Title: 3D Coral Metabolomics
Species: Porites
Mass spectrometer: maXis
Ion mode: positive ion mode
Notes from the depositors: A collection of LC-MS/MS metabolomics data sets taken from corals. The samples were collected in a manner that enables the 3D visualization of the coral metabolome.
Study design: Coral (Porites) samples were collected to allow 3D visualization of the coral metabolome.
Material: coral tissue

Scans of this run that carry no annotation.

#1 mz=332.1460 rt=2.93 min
#Ion m/z	rel_int
80.9368	0.10
105.0197	0.27
106.0252	0.11
120.0668	0.10
130.9715	0.09
136.0804	0.11
149.0491	1.00
150.0535	0.17
191.0651	0.12
195.0259	0.11
215.1243	0.10
241.0321	0.09
287.0144	0.11
295.8751	0.09

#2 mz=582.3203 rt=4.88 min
#Ion m/z	rel_int
113.0579	0.28
140.0991	1.00
150.0817	0.82
168.0936	0.50
169.0957	0.26
186.1041	0.23
224.0955	0.25
334.1710	0.58
337.0954	0.22
431.2491	0.26
447.2554	0.22
464.2650	0.20
472.7731	0.32
519.2761	0.20

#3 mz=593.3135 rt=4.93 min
#Ion m/z	rel_int
116.0599	0.16
140.0977	0.65
150.0826	0.39
168.0942	1.00
169.0981	0.21
186.1061	0.16
223.1388	0.43
334.1751	0.36
352.1843	0.26
401.1801	0.22
436.2436	0.24
437.0919	0.18
483.7844	0.17
572.3110	0.21

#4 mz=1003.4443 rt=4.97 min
#Ion m/z	rel_int
173.1240	0.10
243.1044	0.14
354.1649	0.17
404.1935	0.31
405.1978	0.21
457.5360	0.11
488.2354	0.11
535.2806	0.10
646.3491	0.10
776.3596	0.10
888.4467	1.00
889.4458	0.38
890.4514	0.13
989.4681	0.15

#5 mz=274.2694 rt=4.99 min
#Ion m/z	rel_int
88.0630	0.09
106.0739	0.29
106.0908	0.09
107.0780	0.09
121.9827	0.11
134.0795	0.08
148.0754	0.09
208.0487	0.08
212.2344	0.22
230.2456	0.10
231.2471	0.11
256.2579	0.28
257.2615	0.17
274.2697	1.00

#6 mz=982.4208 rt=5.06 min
#Ion m/z	rel_int
174.1116	0.16
185.0299	0.14
215.1129	0.22
243.1018	0.35
335.1753	0.16
368.1746	0.28
404.1949	1.00
405.2000	0.15
487.2298	0.26
642.7184	0.15
768.0353	0.15
902.4597	0.55
904.4562	0.17
962.5314	0.18

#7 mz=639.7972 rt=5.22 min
#Ion m/z	rel_int
140.0970	0.72
141.0987	0.25
168.0927	1.00
227.9998	0.36
334.1704	0.17
408.2495	0.21
436.2410	0.45
437.2485	0.15
438.7615	0.22
479.0862	0.17
481.1009	0.18
485.2622	0.25
493.7755	0.22
552.3325	0.17

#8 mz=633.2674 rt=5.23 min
#Ion m/z	rel_int
113.0602	0.36
140.0966	0.93
168.0932	1.00
186.1055	0.27
224.0959	0.35
227.9964	0.33
229.9944	0.34
334.1741	0.72
352.1870	0.31
353.1888	0.31
436.2406	0.53
465.2700	0.29
480.2763	0.33
485.2573	0.25

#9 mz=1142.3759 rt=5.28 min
#Ion m/z	rel_int
401.1060	0.23
434.1896	0.39
435.1935	0.27
478.1338	0.87
480.1259	0.56
611.2282	0.40
612.2244	0.22
855.3508	0.23
856.3446	0.24
857.3235	0.30
1042.4131	0.52
1043.4144	0.31
1044.3923	1.00
1045.4312	0.35

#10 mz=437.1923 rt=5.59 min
#Ion m/z	rel_int
112.0409	0.10
119.0713	0.07
176.0370	0.07
224.1511	0.08
234.8688	0.07
257.0677	0.08
265.1009	0.07
269.0872	0.10
275.0054	0.06
298.9265	0.10
303.1240	0.07
328.7753	0.09
415.1523	0.07
437.1905	1.00

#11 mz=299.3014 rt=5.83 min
#Ion m/z	rel_int
80.9296	0.11
91.0412	0.13
107.0841	0.11
132.0795	0.09
158.8958	0.08
192.8637	0.07
229.0946	0.09
240.1379	0.09
241.1463	0.09
249.1891	0.08
266.9909	0.07
282.2741	1.00
283.2772	0.28
284.2813	0.07

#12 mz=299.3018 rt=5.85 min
#Ion m/z	rel_int
54.9169	0.11
63.9421	0.13
97.0484	0.11
107.0369	0.11
109.0517	0.19
109.0883	0.14
123.1063	0.12
187.0635	0.11
191.0020	0.15
203.1630	0.12
222.9294	0.11
232.0045	0.14
282.2740	1.00
283.2747	0.25

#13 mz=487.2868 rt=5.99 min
#Ion m/z	rel_int
117.0085	0.06
125.0207	0.08
185.0366	0.13
275.0648	0.06
290.0910	0.06
318.0011	0.07
329.1611	0.06
363.0680	0.06
367.1513	0.06
411.1884	0.06
431.0453	0.06
448.1031	0.08
469.2782	0.06
487.2859	1.00

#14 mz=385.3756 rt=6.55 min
#Ion m/z	rel_int
91.1210	0.15
99.0722	0.12
109.0953	0.13
142.0703	0.15
183.1067	0.11
250.7954	0.12
258.0437	0.11
267.2575	0.10
283.1111	0.12
297.2754	0.15
313.1805	0.10
324.3231	1.00
324.3851	0.12
325.3270	0.19

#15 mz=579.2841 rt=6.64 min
#Ion m/z	rel_int
135.1151	0.07
177.1015	0.09
198.0807	0.07
213.0883	0.07
227.1732	0.07
245.0799	0.14
249.0004	0.07
283.2183	0.10
300.8439	0.07
301.1375	1.00
302.1395	0.21
320.2328	0.07
335.2188	0.07
353.2563	0.14

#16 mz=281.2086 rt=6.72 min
#Ion m/z	rel_int
81.0640	0.13
105.0572	0.14
116.0514	0.14
121.0214	0.14
135.0736	0.15
139.1332	0.13
147.1336	0.14
149.0134	1.00
149.0472	0.15
150.0342	0.11
159.1116	0.11
161.0004	0.15
237.1073	0.13
248.3148	0.13

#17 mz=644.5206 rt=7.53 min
#Ion m/z	rel_int
96.0695	0.20
109.0911	0.19
119.0711	0.16
151.1440	0.15
262.2450	1.00
280.2573	0.23
345.7049	0.17
353.1440	0.18
500.4798	0.83
501.4820	0.68
502.4854	0.24
518.4922	0.59
519.4951	0.44
520.4956	0.16

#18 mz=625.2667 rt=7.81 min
#Ion m/z	rel_int
450.2815	0.19
465.2292	0.16
466.2331	0.28
492.2114	0.21
494.2566	0.24
521.2471	0.30
522.2622	0.18
538.2556	0.70
539.2606	0.20
540.2613	0.26
565.2413	0.50
566.2479	0.20
567.2614	0.16
625.2638	1.00

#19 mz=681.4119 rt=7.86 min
#Ion m/z	rel_int
109.0913	0.07
140.8951	0.07
167.0495	0.09
177.0716	0.06
189.0591	0.07
199.1144	0.06
331.2380	0.07
449.2693	0.08
527.3201	0.20
528.3158	0.09
575.3298	0.09
603.3821	0.15
621.3854	0.07
681.4129	1.00

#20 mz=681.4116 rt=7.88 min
#Ion m/z	rel_int
167.0367	0.10
225.0597	0.09
249.1454	0.09
272.0563	0.09
337.0977	0.09
467.2841	0.12
527.3109	0.26
529.3204	0.11
589.3503	0.14
603.3778	0.30
604.3820	0.19
621.3881	0.20
622.3792	0.16
681.4095	1.00

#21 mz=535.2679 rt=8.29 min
#Ion m/z	rel_int
186.9220	0.09
205.0999	0.09
329.1462	0.09
335.1748	0.09
419.2232	0.11
420.1812	0.12
427.2191	0.10
435.2528	0.13
447.2158	0.11
497.2827	0.12
506.2302	0.16
507.2749	0.17
508.2692	0.10
535.2664	1.00

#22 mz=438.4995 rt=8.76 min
#Ion m/z	rel_int
95.0764	0.11
102.0548	0.10
137.0655	0.10
145.0581	0.11
174.9781	0.10
175.0228	0.08
176.1424	0.13
219.1698	0.09
221.0899	0.10
242.2868	0.10
244.1097	0.09
377.0671	0.09
436.5099	0.09
438.5018	1.00

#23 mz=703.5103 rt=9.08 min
#Ion m/z	rel_int
252.2301	0.32
267.8954	0.12
280.2249	0.26
281.2135	0.22
288.2472	0.12
298.2362	0.45
299.2403	0.18
314.2654	0.27
316.2442	1.00
317.2505	0.15
440.8452	0.13
449.2768	0.16
552.4641	0.20
553.4683	0.12

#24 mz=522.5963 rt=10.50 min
#Ion m/z	rel_int
80.9314	0.14
85.0866	0.16
147.0080	0.16
147.9206	0.15
174.0039	0.15
233.0169	0.15
233.9799	0.14
239.0518	0.15
298.3420	0.16
314.1663	0.14
363.2912	0.14
376.2146	0.21
520.5753	0.23
522.5980	1.00

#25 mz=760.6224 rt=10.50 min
#Ion m/z	rel_int
256.8191	0.40
258.8118	0.44
370.7390	0.29
372.7312	0.50
374.7303	0.30
376.7285	0.33
430.6924	0.56
432.6888	0.80
436.6793	0.25
488.6593	0.35
494.6530	0.36
546.6104	1.00
548.6104	0.58
550.6013	0.90

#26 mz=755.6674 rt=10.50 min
#Ion m/z	rel_int
210.8884	0.20
256.8094	0.23
332.7447	0.20
372.7321	0.23
374.7303	0.73
376.7327	0.25
430.6947	0.65
432.6909	0.75
434.6895	0.71
485.7039	0.32
486.6653	0.20
488.6543	1.00
490.6564	0.67
544.6169	0.18

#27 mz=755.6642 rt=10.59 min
#Ion m/z	rel_int
198.8618	0.13
234.0222	0.14
254.8190	0.24
256.8153	0.21
314.7730	0.13
314.8922	0.15
374.7290	0.14
430.6922	0.25
432.6929	1.00
434.6894	0.32
483.6972	0.15
486.6561	0.33
488.6536	0.69
546.6116	0.21

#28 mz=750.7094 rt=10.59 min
#Ion m/z	rel_int
314.7758	0.21
369.7808	0.32
370.7469	0.18
372.7342	0.30
374.7328	0.46
376.7339	0.29
425.7366	0.19
427.7371	0.34
428.6941	0.52
430.6907	0.87
432.6913	1.00
434.6853	0.21
485.6891	0.49
488.6514	0.37

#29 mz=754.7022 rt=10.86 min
#Ion m/z	rel_int
256.8152	0.40
258.8125	0.25
314.7785	0.23
370.7425	0.24
374.7264	0.28
428.6994	0.35
429.7331	0.26
430.6942	0.66
432.6928	0.62
434.6847	0.55
485.6917	0.30
486.6564	0.48
487.6987	0.23
488.6524	1.00

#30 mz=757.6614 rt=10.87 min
#Ion m/z	rel_int
254.8205	0.30
256.8102	0.28
316.7712	0.18
370.7350	0.22
374.7295	0.37
417.4356	0.18
430.6944	0.18
432.6937	0.76
434.6961	0.21
483.7012	0.17
488.6508	0.81
490.6513	1.00
544.6159	0.34
546.6170	0.22

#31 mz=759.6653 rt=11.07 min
#Ion m/z	rel_int
258.8080	0.50
370.7366	0.29
372.7353	0.38
374.7270	0.24
376.7291	0.26
430.6923	1.00
432.6913	0.48
488.6544	0.48
544.6080	0.37
545.6485	0.24
546.6154	0.55
548.6075	0.59
550.6162	0.24
602.5767	0.30

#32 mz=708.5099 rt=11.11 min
#Ion m/z	rel_int
130.0401	0.11
131.9742	0.11
495.2631	0.29
496.2704	0.22
551.1935	0.14
551.3248	0.57
551.3925	0.12
552.3267	0.30
607.3867	1.00
608.3902	0.44
663.4475	0.65
664.4512	0.32
665.4467	0.10
708.5019	0.12

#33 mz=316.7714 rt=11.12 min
#Ion m/z	rel_int
99.0661	0.42
123.1093	0.34
134.9900	0.32
140.8947	1.00
146.0764	0.31
149.0516	0.37
192.1077	0.34
198.8924	0.35
256.1138	0.34
259.1269	0.35
260.1647	0.40
261.1211	0.40
314.2184	0.46
315.1742	0.55

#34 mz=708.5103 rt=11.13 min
#Ion m/z	rel_int
146.0191	0.15
233.0221	0.15
377.1640	0.13
439.1975	0.13
495.2640	0.42
551.3267	0.75
552.3301	0.30
552.3774	0.15
553.3301	0.19
607.3900	1.00
608.3864	0.35
609.4020	0.15
663.4514	0.50
664.4571	0.34

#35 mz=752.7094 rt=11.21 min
#Ion m/z	rel_int
256.8120	0.29
372.7387	0.36
374.7393	0.25
428.7016	0.30
430.6956	0.66
432.6944	1.00
432.7809	0.16
434.6893	0.28
449.1857	0.16
482.7463	0.16
483.6974	0.20
486.6587	0.29
488.6544	0.47
490.6536	0.25

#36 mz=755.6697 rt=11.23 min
#Ion m/z	rel_int
241.0175	0.16
254.8180	0.34
256.8181	0.18
370.7396	0.21
376.7277	0.15
381.7588	0.17
428.6987	0.19
430.6980	0.26
432.6945	0.61
434.6908	0.32
436.7127	0.24
486.6623	0.43
488.6551	0.90
490.6529	1.00

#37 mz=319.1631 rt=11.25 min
#Ion m/z	rel_int
80.9332	0.15
95.0728	0.14
110.0509	0.19
125.0187	0.15
137.0846	0.14
152.0723	0.14
152.1287	0.16
213.1083	0.27
237.1032	0.33
237.2058	0.13
238.1037	0.13
278.1315	0.25
279.1491	0.18
319.1639	1.00

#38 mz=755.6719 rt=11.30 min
#Ion m/z	rel_int
256.8125	0.18
372.7377	0.20
374.7331	0.35
427.7323	0.18
428.7000	0.37
430.6945	0.35
432.6968	0.48
434.6896	0.17
436.6839	0.22
486.6601	0.24
487.6907	0.17
488.6569	0.76
490.6534	1.00
492.6565	0.37

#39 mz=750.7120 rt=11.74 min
#Ion m/z	rel_int
254.8191	0.25
256.8185	0.33
316.7733	0.26
370.7380	0.22
372.7311	0.52
376.7311	0.34
378.8141	0.23
428.6963	0.28
430.6978	1.00
432.6937	0.80
434.6868	0.24
485.6912	0.28
487.6944	0.26
488.6540	0.29

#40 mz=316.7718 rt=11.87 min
#Ion m/z	rel_int
80.9333	0.50
124.0711	0.52
148.0793	1.00
169.0288	0.46
204.0795	0.46
213.1091	0.69
217.1164	0.67
219.0671	0.46
238.1002	0.57
256.1117	0.63
257.1347	0.55
274.1393	0.46
302.1385	0.48
315.1714	0.55

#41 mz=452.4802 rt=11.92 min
#Ion m/z	rel_int
88.0611	0.12
116.0961	0.10
120.9769	0.11
164.0668	0.10
200.1941	0.10
228.2225	0.17
284.2915	0.12
295.1505	0.11
325.1539	0.10
328.9117	0.10
340.3442	0.11
367.1583	0.10
368.3973	0.12
452.4783	1.00

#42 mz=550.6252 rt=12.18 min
#Ion m/z	rel_int
122.9246	0.12
198.8596	0.18
211.0910	0.11
212.9435	0.11
233.0235	0.12
256.8142	0.11
285.3068	0.12
298.3417	0.18
299.3481	0.14
327.2168	0.12
462.2302	0.10
548.3340	0.10
548.4364	0.10
550.6292	1.00

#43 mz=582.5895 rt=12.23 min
#Ion m/z	rel_int
145.0357	0.13
158.9559	0.13
218.9226	0.16
233.0200	0.15
281.2921	0.14
282.2757	1.00
283.2788	0.16
299.2984	0.15
327.3240	0.19
329.2473	0.14
337.0966	0.12
347.1035	0.14
538.5419	0.12
579.4752	0.13

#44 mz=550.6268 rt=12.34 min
#Ion m/z	rel_int
82.9329	0.10
98.0934	0.10
124.0802	0.10
147.0061	0.14
148.9310	0.10
169.0291	0.12
196.8608	0.15
254.8241	0.10
256.8135	0.15
287.1030	0.12
298.3378	0.18
350.9076	0.10
548.3456	0.12
550.6302	1.00

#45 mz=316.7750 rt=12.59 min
#Ion m/z	rel_int
80.9336	1.00
136.0161	0.77
138.8986	0.91
140.8932	0.79
196.8634	0.77
198.8557	0.73
214.1088	0.90
225.0605	0.87
256.1111	0.80
257.2694	0.76
271.1006	0.74
272.1458	0.73
306.1784	0.81
315.2114	0.77

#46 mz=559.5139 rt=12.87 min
#Ion m/z	rel_int
103.9976	0.15
107.9525	0.14
153.0656	0.17
163.0492	0.15
170.9537	0.15
190.0133	0.18
226.9444	0.15
254.0505	0.14
266.8795	0.15
284.9827	0.15
301.0493	0.15
346.8836	0.14
442.9650	0.15
559.5140	1.00
